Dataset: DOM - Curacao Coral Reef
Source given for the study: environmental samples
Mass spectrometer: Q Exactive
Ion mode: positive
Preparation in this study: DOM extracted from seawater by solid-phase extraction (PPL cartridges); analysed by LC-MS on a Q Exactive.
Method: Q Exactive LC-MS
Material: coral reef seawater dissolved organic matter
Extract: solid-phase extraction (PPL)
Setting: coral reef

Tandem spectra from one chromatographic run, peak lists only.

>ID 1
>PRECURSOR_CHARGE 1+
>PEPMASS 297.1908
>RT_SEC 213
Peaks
(89.0058,0.81)
(89.0598,1.00)
(107.0163,0.71)
(173.0963,0.61)
(181.0529,0.68)
(187.1124,0.66)
(191.1064,0.67)
(205.0856,0.67)
(215.1062,0.72)
(233.1156,0.89)
(251.0887,0.62)
(261.1105,0.63)
(279.1300,0.99)
(280.1186,0.65)
$$$$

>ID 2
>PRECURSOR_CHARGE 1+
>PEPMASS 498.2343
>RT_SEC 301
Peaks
(83.0492,0.06)
(123.0802,0.06)
(283.0958,0.06)
(295.1346,0.06)
(357.1321,0.06)
(373.1656,0.06)
(381.1701,0.07)
(399.1421,0.09)
(399.1828,0.10)
(417.1553,0.10)
(445.1476,0.13)
(445.1938,0.06)
(463.1523,0.15)
(498.2344,1.00)
$$$$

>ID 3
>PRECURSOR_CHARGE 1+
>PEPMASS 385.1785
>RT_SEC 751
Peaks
(180.1550,0.03)
(324.3256,0.39)
(343.8294,0.03)
(385.1780,1.00)
$$$$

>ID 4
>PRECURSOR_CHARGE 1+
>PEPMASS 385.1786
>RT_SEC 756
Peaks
(84.9944,0.02)
(181.9551,0.02)
(194.1436,0.02)
(324.3260,0.21)
(385.1780,1.00)
$$$$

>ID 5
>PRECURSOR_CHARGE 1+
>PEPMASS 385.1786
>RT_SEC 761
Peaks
(284.1736,0.02)
(324.3261,0.18)
(385.1782,1.00)
$$$$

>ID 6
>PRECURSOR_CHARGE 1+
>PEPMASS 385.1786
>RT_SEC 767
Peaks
(84.8843,0.02)
(294.7561,0.02)
(313.1316,0.02)
(324.3259,0.19)
(385.1782,1.00)
$$$$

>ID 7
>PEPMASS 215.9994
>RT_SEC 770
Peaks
(87.9770,1.00)
(173.9886,0.64)
$$$$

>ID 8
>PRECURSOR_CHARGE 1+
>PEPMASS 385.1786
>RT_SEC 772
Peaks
(81.0137,0.03)
(324.3264,0.27)
(385.1787,1.00)
$$$$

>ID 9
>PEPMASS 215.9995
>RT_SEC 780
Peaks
(87.9771,1.00)
(173.9886,0.54)
$$$$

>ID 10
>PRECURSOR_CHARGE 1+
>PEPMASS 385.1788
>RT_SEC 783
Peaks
(95.9113,0.02)
(140.8951,0.03)
(272.8596,0.03)
(324.3266,0.28)
(385.1784,1.00)
$$$$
